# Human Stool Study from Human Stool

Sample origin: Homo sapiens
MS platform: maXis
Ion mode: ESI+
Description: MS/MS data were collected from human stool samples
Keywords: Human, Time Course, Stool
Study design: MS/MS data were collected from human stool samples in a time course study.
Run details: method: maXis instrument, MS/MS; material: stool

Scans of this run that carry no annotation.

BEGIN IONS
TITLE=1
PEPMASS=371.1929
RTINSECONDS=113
100.077 15
129.102 37
130.048 16
136.075 32
138.090 14
162.055 15
193.098 15
195.112 16
208.097 15
261.147 18
283.143 19
342.156 18
369.202 19
371.194 100
END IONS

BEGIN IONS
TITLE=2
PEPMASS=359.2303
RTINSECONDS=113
129.064 45
138.091 33
141.062 45
152.108 62
182.130 51
183.114 53
196.144 100
197.130 91
199.178 59
214.157 51
215.137 49
224.140 33
229.155 37
251.100 34
END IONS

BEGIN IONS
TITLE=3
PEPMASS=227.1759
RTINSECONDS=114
91.052 18
110.065 18
126.054 91
133.072 27
153.116 20
167.092 20
180.069 23
183.061 21
186.057 22
194.020 20
200.126 21
207.077 31
210.113 100
212.040 24
END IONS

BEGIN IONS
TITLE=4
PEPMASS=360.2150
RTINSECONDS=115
116.072 28
129.104 29
159.092 37
167.080 31
182.131 40
183.113 100
196.141 53
199.181 46
210.126 33
214.106 29
230.082 27
247.135 30
344.109 29
358.136 32
END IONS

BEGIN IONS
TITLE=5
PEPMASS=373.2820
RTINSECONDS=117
129.102 96
148.063 30
152.999 24
197.168 66
199.181 22
200.101 31
215.139 24
226.125 27
230.119 29
242.109 25
260.193 26
271.141 22
283.141 42
371.194 100
END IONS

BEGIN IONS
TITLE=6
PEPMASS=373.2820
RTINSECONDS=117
129.103 62
130.048 26
130.103 15
148.060 32
171.008 15
197.162 26
199.182 23
242.185 17
261.140 22
283.142 28
298.166 14
353.186 23
371.192 100
373.280 15
END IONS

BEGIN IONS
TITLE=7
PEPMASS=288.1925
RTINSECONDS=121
108.045 25
128.066 20
129.102 98
132.101 22
143.118 100
144.082 18
144.118 23
157.096 20
166.065 18
173.065 17
201.057 22
203.086 18
230.081 45
272.091 25
END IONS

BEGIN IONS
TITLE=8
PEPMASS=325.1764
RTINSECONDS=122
107.059 12
116.071 12
163.094 8
164.072 8
165.099 9
177.107 9
179.120 14
189.103 19
207.112 100
208.116 19
209.128 8
210.111 11
226.125 8
325.177 51
END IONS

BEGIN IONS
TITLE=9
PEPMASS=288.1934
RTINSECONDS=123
107.051 18
108.046 19
120.081 14
129.103 53
129.125 15
130.066 31
132.102 19
143.053 14
143.118 100
157.098 13
170.062 15
230.079 43
244.100 13
272.090 23
END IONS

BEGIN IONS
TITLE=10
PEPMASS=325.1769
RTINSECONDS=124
107.062 17
125.071 10
140.076 8
159.088 7
184.044 8
185.165 9
189.102 15
190.106 9
207.112 100
208.114 14
225.123 10
279.168 12
323.166 10
325.178 51
END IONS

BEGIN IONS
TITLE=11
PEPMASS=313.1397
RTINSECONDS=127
120.083 60
136.075 57
162.093 63
180.103 88
190.087 40
192.101 47
204.103 33
208.098 100
218.083 81
224.088 31
236.093 60
260.092 46
278.101 36
295.188 31
END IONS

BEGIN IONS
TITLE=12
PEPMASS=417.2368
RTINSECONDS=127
110.072 35
129.104 69
143.118 68
150.090 33
173.129 100
183.117 46
190.087 34
201.126 35
208.058 44
215.140 43
229.155 50
245.103 35
400.218 36
415.204 37
END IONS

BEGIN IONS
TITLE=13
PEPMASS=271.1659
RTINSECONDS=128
98.097 12
108.045 8
124.074 9
136.075 28
138.092 10
152.071 11
154.087 14
155.033 7
155.084 10
171.113 13
172.116 7
216.124 7
253.152 7
271.166 100
END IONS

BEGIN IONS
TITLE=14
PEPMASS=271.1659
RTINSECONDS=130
98.097 8
108.045 7
108.082 8
126.092 6
136.076 20
147.118 6
152.072 10
154.086 19
155.089 5
156.079 5
165.001 6
169.077 7
171.113 10
271.166 100
END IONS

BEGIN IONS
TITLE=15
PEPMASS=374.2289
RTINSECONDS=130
122.060 23
129.102 67
130.049 32
148.059 83
159.090 45
183.114 33
197.166 27
199.181 100
201.124 30
227.097 26
261.098 23
261.146 69
284.146 27
372.149 23
END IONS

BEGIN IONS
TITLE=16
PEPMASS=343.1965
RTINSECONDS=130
101.064 21
138.092 19
141.104 18
169.097 18
176.056 17
183.114 17
186.120 23
187.124 17
224.094 20
226.117 25
229.154 18
284.091 21
341.181 20
343.196 100
END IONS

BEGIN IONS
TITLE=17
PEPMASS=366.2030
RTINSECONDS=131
116.069 10
120.081 100
121.082 15
176.109 14
187.076 8
187.145 25
192.102 8
219.151 13
222.116 13
231.108 9
233.163 9
251.143 10
266.156 9
337.162 11
END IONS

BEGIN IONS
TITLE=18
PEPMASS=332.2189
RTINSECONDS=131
101.071 19
110.096 17
128.107 29
129.104 21
130.069 14
136.076 12
155.116 19
157.136 13
173.130 100
174.130 21
184.134 12
187.144 21
201.123 12
216.109 13
END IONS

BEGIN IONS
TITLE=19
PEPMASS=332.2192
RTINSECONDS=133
101.072 14
128.107 18
132.081 7
142.122 7
146.060 8
162.061 6
163.044 7
173.128 100
174.130 7
187.146 15
188.072 8
197.128 6
201.121 8
286.140 6
END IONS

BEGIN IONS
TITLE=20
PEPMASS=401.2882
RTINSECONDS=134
110.072 23
112.086 22
136.076 31
157.108 23
183.150 23
215.141 19
225.171 45
238.128 29
271.174 18
288.202 38
299.161 66
384.261 27
399.212 100
401.289 65
END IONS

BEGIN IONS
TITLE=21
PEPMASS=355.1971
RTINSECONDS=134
110.071 16
112.076 10
116.070 15
129.102 12
163.081 10
175.114 15
191.124 10
210.110 9
220.118 10
254.140 14
255.138 18
353.172 15
353.208 11
355.199 100
END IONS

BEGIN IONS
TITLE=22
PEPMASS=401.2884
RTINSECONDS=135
112.087 51
136.076 36
157.107 23
183.152 38
225.172 78
238.130 35
242.196 23
270.197 24
271.179 35
288.202 49
299.159 26
384.262 25
399.212 100
401.288 95
END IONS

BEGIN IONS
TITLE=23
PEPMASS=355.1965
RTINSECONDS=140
116.071 11
196.145 7
208.095 7
211.108 8
220.124 7
252.127 7
254.131 9
255.145 9
292.095 8
297.155 7
337.189 15
353.180 10
353.208 9
355.199 100
END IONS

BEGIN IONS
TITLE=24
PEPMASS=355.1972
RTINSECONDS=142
136.077 9
139.036 8
140.074 7
178.084 8
196.099 9
197.128 8
210.127 7
254.131 8
255.138 8
296.154 7
337.186 10
353.176 8
353.201 7
355.199 100
END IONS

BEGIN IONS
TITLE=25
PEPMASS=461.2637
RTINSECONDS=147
112.077 40
120.083 81
129.103 68
143.117 40
148.060 51
171.109 41
185.165 70
187.107 42
187.145 43
201.125 100
215.139 54
229.120 82
245.092 46
247.128 56
END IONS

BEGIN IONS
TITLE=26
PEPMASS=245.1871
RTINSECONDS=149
115.055 9
129.103 9
142.066 10
159.091 10
169.077 6
170.060 35
171.064 13
179.059 5
186.093 9
196.060 6
197.071 100
198.074 31
215.082 64
216.084 20
END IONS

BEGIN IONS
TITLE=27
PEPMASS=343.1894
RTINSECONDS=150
101.060 12
120.082 12
141.102 17
151.086 10
158.098 11
166.085 10
179.117 11
183.111 11
200.139 26
224.090 19
283.060 12
295.202 13
323.161 14
343.188 100
END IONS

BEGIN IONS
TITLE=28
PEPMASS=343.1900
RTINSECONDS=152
136.075 20
141.102 24
152.070 17
157.066 13
162.092 12
168.099 12
183.113 14
197.131 13
200.139 22
216.122 15
283.062 16
297.186 15
341.172 19
343.189 100
END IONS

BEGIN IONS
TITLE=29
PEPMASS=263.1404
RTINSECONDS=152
103.058 27
110.070 31
116.072 37
119.073 18
120.081 100
121.086 33
130.064 25
132.081 20
134.059 18
135.092 21
136.074 21
146.061 26
157.074 26
175.088 18
END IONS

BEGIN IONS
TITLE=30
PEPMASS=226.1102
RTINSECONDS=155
126.054 73
133.073 26
135.090 26
147.091 34
148.100 36
149.107 23
153.101 39
161.107 100
165.060 23
167.105 23
179.055 24
179.118 72
183.074 30
226.111 51
END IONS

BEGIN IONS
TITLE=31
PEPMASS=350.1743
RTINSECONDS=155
116.109 20
120.082 36
129.103 38
136.076 27
150.059 21
152.070 23
162.056 24
165.053 20
173.129 100
182.081 25
207.113 27
231.112 35
235.145 49
249.124 27
END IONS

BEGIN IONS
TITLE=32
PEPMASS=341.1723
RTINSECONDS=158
101.062 22
110.069 25
198.110 32
205.098 27
223.109 23
239.143 36
241.122 31
276.137 36
277.154 26
283.059 24
295.165 23
323.160 22
339.191 33
341.171 100
END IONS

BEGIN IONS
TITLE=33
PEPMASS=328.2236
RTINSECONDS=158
110.073 30
116.070 61
120.081 99
136.076 71
164.109 24
165.053 23
180.101 32
184.040 52
185.165 35
192.102 28
210.113 100
215.140 84
229.154 41
326.176 31
END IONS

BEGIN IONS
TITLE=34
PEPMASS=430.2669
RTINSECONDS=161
129.103 28
136.076 36
143.118 100
157.135 38
159.091 23
171.114 33
171.151 31
185.129 21
186.126 28
199.184 23
215.142 32
217.117 24
245.186 21
428.173 25
END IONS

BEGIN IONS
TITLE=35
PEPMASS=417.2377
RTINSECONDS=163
110.071 100
116.072 58
129.103 58
136.077 48
137.061 49
141.066 81
157.135 50
159.080 60
173.128 99
178.135 53
187.071 53
201.125 97
231.113 62
415.207 82
END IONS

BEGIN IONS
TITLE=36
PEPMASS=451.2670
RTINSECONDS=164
120.082 100
130.089 28
136.075 87
147.077 34
147.113 27
156.074 37
173.129 27
207.116 37
217.118 89
224.105 28
231.100 54
233.163 29
237.132 26
449.201 39
END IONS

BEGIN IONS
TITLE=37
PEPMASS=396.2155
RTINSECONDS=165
110.071 9
120.081 34
136.076 10
137.077 8
143.119 13
155.070 7
165.058 11
182.083 16
187.146 100
188.148 12
215.141 11
231.110 7
251.143 7
394.204 11
END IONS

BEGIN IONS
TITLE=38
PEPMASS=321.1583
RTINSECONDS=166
129.103 13
135.067 14
136.077 12
161.109 11
175.090 9
185.084 11
203.094 100
204.098 13
219.113 24
221.105 50
222.107 9
303.147 14
319.167 32
321.157 91
END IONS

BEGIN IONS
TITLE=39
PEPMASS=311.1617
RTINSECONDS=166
108.046 7
110.073 7
111.055 7
112.039 10
129.104 10
136.078 6
193.097 31
209.129 24
211.055 19
211.109 26
212.110 8
293.151 8
309.182 24
311.161 100
END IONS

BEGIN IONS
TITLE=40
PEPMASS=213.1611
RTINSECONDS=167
109.076 12
130.064 14
144.080 17
154.035 11
154.068 28
155.068 15
156.075 11
160.053 11
166.068 10
167.074 41
168.082 100
169.088 40
176.074 12
179.086 11
END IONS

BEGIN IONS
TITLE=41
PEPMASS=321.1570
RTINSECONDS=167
119.060 18
135.066 21
160.076 9
185.084 17
198.111 13
203.094 100
204.094 11
219.113 43
220.115 13
221.104 31
221.128 12
303.146 13
319.167 54
321.159 64
END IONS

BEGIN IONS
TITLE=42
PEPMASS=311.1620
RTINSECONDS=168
110.074 8
111.056 10
112.039 14
120.084 11
129.102 12
136.075 9
193.098 26
209.129 30
210.132 18
211.109 45
211.145 13
293.152 10
309.183 22
311.163 100
END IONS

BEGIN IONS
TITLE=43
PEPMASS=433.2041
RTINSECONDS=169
136.075 53
157.135 100
159.092 68
170.060 71
185.127 66
247.130 56
257.083 63
258.164 66
299.092 72
361.152 56
370.170 85
387.195 51
398.160 50
433.198 83
END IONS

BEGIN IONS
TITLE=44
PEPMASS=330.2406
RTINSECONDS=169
120.080 34
129.102 33
130.068 31
132.078 31
170.117 30
173.130 29
180.108 25
185.165 100
210.112 29
230.119 31
231.172 33
265.096 28
285.114 25
286.151 26
END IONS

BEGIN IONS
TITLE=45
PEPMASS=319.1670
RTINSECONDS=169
110.071 6
113.070 9
119.061 24
120.082 16
130.088 7
146.059 7
159.115 6
161.076 6
173.130 9
203.092 12
219.115 78
220.117 12
317.151 6
319.167 100
END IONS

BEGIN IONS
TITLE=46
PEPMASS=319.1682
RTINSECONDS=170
113.072 15
119.061 32
120.082 17
129.103 12
136.077 18
159.115 10
173.131 18
203.093 24
219.114 99
220.118 22
228.104 8
317.157 8
317.192 9
319.167 100
END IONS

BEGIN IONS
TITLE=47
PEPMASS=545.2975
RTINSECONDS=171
129.104 37
132.102 34
157.099 55
159.079 33
173.131 100
187.073 33
201.088 34
201.124 54
214.120 47
229.121 32
244.092 98
286.138 33
315.134 61
545.301 35
END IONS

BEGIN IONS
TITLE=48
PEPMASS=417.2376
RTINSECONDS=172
120.080 40
129.104 34
141.066 36
143.119 100
159.078 54
173.091 38
187.071 37
187.109 31
187.143 62
201.127 35
215.139 33
231.169 41
247.128 34
415.210 86
END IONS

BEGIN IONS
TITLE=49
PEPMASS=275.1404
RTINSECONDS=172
103.054 65
120.081 100
132.081 31
133.061 20
136.076 27
138.022 23
145.083 25
156.076 29
159.091 22
173.076 21
175.088 40
192.112 21
227.120 23
275.142 20
END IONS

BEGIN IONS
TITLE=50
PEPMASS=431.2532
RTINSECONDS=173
120.082 44
136.078 48
157.135 100
159.091 60
173.093 61
173.131 42
185.131 43
185.166 57
201.087 63
201.124 42
213.160 45
311.148 40
429.171 38
429.229 38
END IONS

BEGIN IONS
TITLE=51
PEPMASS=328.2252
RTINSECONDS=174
110.062 25
120.081 13
124.075 16
130.065 14
136.077 63
164.109 18
169.134 28
182.118 19
183.149 21
192.104 20
210.112 100
211.119 19
215.139 38
281.188 14
END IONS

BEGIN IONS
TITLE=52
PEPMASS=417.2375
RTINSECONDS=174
110.073 62
120.081 77
129.105 46
136.075 43
141.066 44
143.117 71
157.135 40
171.113 44
173.094 77
187.143 44
215.141 48
229.154 100
397.199 39
415.207 68
END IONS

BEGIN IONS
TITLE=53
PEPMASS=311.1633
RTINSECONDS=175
101.061 5
110.072 6
111.056 7
112.041 9
120.083 7
149.072 11
193.099 31
209.130 28
210.131 6
211.109 38
212.111 5
293.150 12
309.184 18
311.162 100
END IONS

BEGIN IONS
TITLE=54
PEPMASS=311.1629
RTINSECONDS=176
103.055 6
110.072 11
111.057 7
112.041 13
120.082 16
121.083 4
156.076 10
193.098 33
201.125 7
209.130 14
211.109 39
293.151 10
309.183 13
311.162 100
END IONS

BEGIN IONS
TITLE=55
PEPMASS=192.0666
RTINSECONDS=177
101.039 3
104.051 3
117.062 3
118.066 6
128.051 91
129.052 10
132.045 26
133.049 2
135.044 2
146.061 100
147.064 15
END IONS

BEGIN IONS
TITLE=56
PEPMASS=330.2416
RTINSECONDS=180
91.058 5
103.056 5
118.087 8
119.050 20
120.081 23
129.104 6
136.076 100
137.080 8
146.060 9
185.166 60
213.161 13
215.141 8
217.155 10
231.172 15
END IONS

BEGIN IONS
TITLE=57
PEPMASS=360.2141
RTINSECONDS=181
116.071 32
120.083 68
129.102 27
132.101 24
150.059 25
163.041 72
165.068 35
182.093 28
185.165 43
197.130 33
200.103 100
219.151 44
243.136 32
299.172 29
END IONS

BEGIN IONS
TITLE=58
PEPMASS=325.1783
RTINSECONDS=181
125.072 7
126.056 17
136.076 9
146.063 7
163.086 12
180.106 7
181.097 11
196.098 15
198.114 7
207.115 33
225.125 35
226.130 11
307.165 10
325.179 100
END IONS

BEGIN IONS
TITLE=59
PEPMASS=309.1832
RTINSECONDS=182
109.078 9
110.073 22
111.058 9
120.081 22
129.104 11
147.094 14
156.078 13
193.097 13
209.129 66
210.132 9
211.110 14
293.153 14
307.163 11
309.183 100
END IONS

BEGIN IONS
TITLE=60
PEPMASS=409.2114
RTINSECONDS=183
120.082 100
121.084 13
129.103 23
136.078 34
146.060 14
205.098 13
226.119 14
233.166 34
250.118 13
258.113 11
293.150 16
295.130 15
407.182 15
407.210 14
END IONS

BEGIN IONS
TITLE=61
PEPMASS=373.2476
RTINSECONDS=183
129.067 43
132.103 23
136.076 8
141.067 11
152.108 13
159.091 7
169.135 25
196.145 100
197.130 65
214.109 10
214.156 56
224.139 23
242.151 8
355.238 7
END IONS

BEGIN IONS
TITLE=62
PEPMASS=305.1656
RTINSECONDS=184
120.082 38
129.103 100
130.066 18
132.082 21
142.066 19
146.058 18
159.093 39
173.131 40
180.103 33
184.107 15
188.074 18
205.099 16
209.092 28
260.138 55
END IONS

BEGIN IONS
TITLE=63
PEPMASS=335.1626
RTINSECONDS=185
120.081 16
129.072 6
129.105 4
135.057 20
136.055 4
189.105 5
192.138 5
233.132 5
235.109 75
236.112 8
237.123 6
288.134 4
333.183 8
335.164 100
END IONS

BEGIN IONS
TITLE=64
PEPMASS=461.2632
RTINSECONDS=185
120.081 47
129.102 33
143.116 32
169.096 29
173.129 100
183.114 42
185.164 53
187.146 83
197.131 31
201.123 75
215.140 42
229.120 46
247.130 33
261.145 31
END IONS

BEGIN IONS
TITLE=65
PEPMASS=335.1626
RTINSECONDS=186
120.082 7
135.056 24
136.078 4
143.118 4
150.060 3
160.075 5
183.152 3
189.101 3
233.130 3
235.110 100
236.111 16
237.124 5
333.182 4
335.163 96
END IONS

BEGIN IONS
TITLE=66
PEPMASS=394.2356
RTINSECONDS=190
120.082 98
129.104 37
130.104 21
136.077 69
165.058 36
182.082 32
185.165 100
213.091 20
216.105 25
233.130 20
276.136 45
279.136 38
293.113 21
392.188 21
END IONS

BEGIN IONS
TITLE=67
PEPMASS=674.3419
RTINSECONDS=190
183.112 26
187.070 38
201.125 90
211.108 46
215.111 27
215.141 60
244.095 100
268.130 61
287.136 30
315.133 37
325.152 43
414.204 28
454.195 45
543.248 37
END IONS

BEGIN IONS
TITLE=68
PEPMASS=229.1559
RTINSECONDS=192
127.055 5
130.066 3
145.066 3
153.058 4
154.066 48
155.067 13
158.097 3
179.061 3
180.067 3
181.078 100
182.081 29
199.088 62
200.091 14
227.082 3
END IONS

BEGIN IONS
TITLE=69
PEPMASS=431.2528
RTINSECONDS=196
120.082 94
132.103 52
143.120 100
159.093 95
171.113 72
173.131 81
187.081 59
201.123 70
229.118 60
229.155 85
243.138 79
272.175 55
299.095 67
416.176 67
END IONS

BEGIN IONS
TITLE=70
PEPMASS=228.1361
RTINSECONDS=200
153.058 4
154.066 58
155.067 9
179.061 7
180.067 2
181.077 100
182.079 18
183.086 2
199.088 60
200.091 12
201.092 3
209.071 4
226.104 3
END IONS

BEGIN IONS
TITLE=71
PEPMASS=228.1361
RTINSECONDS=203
126.055 6
127.056 3
128.049 5
130.063 4
145.066 4
154.066 56
155.069 6
179.063 4
180.069 4
181.077 100
182.080 17
199.088 69
200.090 11
209.072 4
END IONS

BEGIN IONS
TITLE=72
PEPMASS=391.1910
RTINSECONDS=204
116.073 5
120.082 5
128.108 10
132.083 4
136.076 15
159.093 6
173.073 5
229.157 8
245.130 8
273.126 52
273.176 5
274.127 8
291.138 18
391.191 100
END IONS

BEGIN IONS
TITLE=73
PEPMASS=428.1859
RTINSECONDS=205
116.073 12
120.083 64
129.105 13
136.077 49
173.132 19
185.166 14
187.145 29
215.140 100
216.145 26
229.155 51
230.163 12
247.111 17
283.151 12
428.187 22
END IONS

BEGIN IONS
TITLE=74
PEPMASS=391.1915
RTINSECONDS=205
120.084 3
136.076 5
145.079 2
159.093 3
173.071 7
229.157 3
231.116 2
245.132 6
273.126 50
274.130 10
291.137 14
292.142 3
293.151 2
391.191 100
END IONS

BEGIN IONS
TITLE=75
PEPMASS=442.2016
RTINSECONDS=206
120.082 100
121.083 9
129.103 6
133.063 6
136.074 6
148.062 8
155.058 6
166.088 7
215.141 12
229.155 16
267.151 12
295.129 13
426.160 8
440.182 8
END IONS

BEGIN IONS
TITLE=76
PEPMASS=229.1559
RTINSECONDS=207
107.083 7
110.078 6
130.068 12
131.089 6
154.066 34
155.067 8
179.058 5
181.077 100
181.110 6
182.080 19
198.066 5
199.088 48
200.093 11
209.072 7
END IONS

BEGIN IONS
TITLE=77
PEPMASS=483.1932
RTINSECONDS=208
120.083 100
130.068 31
150.056 79
152.071 19
159.091 22
159.112 44
175.088 16
187.109 23
201.125 18
235.109 36
249.106 22
263.105 23
281.128 38
317.117 22
END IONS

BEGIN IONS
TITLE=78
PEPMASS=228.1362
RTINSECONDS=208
107.088 10
119.088 8
121.102 17
126.056 14
131.087 14
149.097 12
154.067 63
155.066 10
180.103 9
181.077 100
182.078 21
199.087 37
200.090 13
209.072 10
END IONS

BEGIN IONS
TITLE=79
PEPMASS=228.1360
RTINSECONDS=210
105.073 12
121.102 27
126.055 9
131.087 10
133.101 16
149.097 11
151.112 10
154.066 34
155.067 22
163.114 18
181.078 100
182.080 18
199.088 66
200.091 15
END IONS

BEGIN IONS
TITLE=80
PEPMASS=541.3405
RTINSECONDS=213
101.072 24
132.102 16
143.119 29
157.135 74
171.114 15
185.129 30
208.108 15
209.094 17
215.140 17
229.156 100
230.160 14
302.208 12
313.189 17
339.205 15
END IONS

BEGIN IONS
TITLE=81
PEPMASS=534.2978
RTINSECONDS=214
110.073 6
120.081 23
136.077 9
141.104 29
169.098 63
171.114 9
176.108 18
181.099 7
189.126 16
221.129 20
249.124 8
279.135 20
286.178 100
287.183 18
END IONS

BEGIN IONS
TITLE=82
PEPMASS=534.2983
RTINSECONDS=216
102.056 39
120.083 77
136.077 37
141.103 44
143.121 29
159.096 30
169.098 52
176.108 26
187.148 25
201.123 24
215.141 36
249.124 31
279.137 60
286.179 100
END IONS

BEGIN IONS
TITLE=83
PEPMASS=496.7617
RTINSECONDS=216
120.081 100
136.077 53
180.106 31
185.104 44
187.146 34
199.182 68
207.114 44
215.139 36
229.156 31
251.157 31
254.163 71
352.166 50
369.192 42
488.253 51
END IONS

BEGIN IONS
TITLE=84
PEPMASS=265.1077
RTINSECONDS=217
103.058 23
104.052 12
105.072 12
120.083 100
121.087 13
143.057 13
144.085 13
149.107 12
163.126 14
166.087 21
173.107 12
197.128 12
215.140 15
229.099 12
END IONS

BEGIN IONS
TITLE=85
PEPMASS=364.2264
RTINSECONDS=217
120.082 36
149.060 8
158.099 8
161.060 15
163.039 10
166.086 17
171.151 100
172.151 11
190.087 9
200.109 8
215.141 15
263.142 21
265.155 14
362.215 9
END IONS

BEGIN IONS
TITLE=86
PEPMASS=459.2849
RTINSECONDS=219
120.082 38
136.077 100
166.088 26
173.131 26
187.148 26
199.184 35
201.124 60
215.139 45
217.083 28
229.119 23
229.157 55
243.134 31
265.071 23
265.120 27
END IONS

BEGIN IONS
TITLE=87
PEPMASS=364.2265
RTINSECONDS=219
114.067 18
120.083 38
135.044 16
136.076 17
145.031 37
163.040 100
163.087 18
166.086 16
171.152 36
200.105 57
219.149 17
263.142 53
264.141 16
362.209 21
END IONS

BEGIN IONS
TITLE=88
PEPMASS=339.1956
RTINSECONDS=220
120.083 3
126.093 7
136.077 16
137.060 3
137.083 3
151.077 8
163.089 3
164.072 13
181.099 4
182.081 6
194.120 5
196.099 100
197.083 28
229.156 4
END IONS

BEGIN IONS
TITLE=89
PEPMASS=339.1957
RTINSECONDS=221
120.081 4
122.063 3
126.093 7
136.077 21
151.077 12
152.080 4
163.089 7
164.072 11
181.098 16
182.083 8
194.119 7
196.099 100
197.084 31
229.159 4
END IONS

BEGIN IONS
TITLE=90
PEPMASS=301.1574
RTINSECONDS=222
129.105 22
130.065 16
132.081 24
143.119 34
144.081 18
146.062 50
188.072 100
201.100 14
202.086 15
205.096 20
224.091 15
243.113 54
244.121 40
258.114 15
END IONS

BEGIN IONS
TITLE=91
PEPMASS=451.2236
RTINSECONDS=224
103.054 23
120.082 100
129.102 26
136.076 24
143.119 32
159.093 23
177.102 26
180.103 24
215.141 23
234.141 23
246.114 27
263.142 40
449.205 30
451.220 34
END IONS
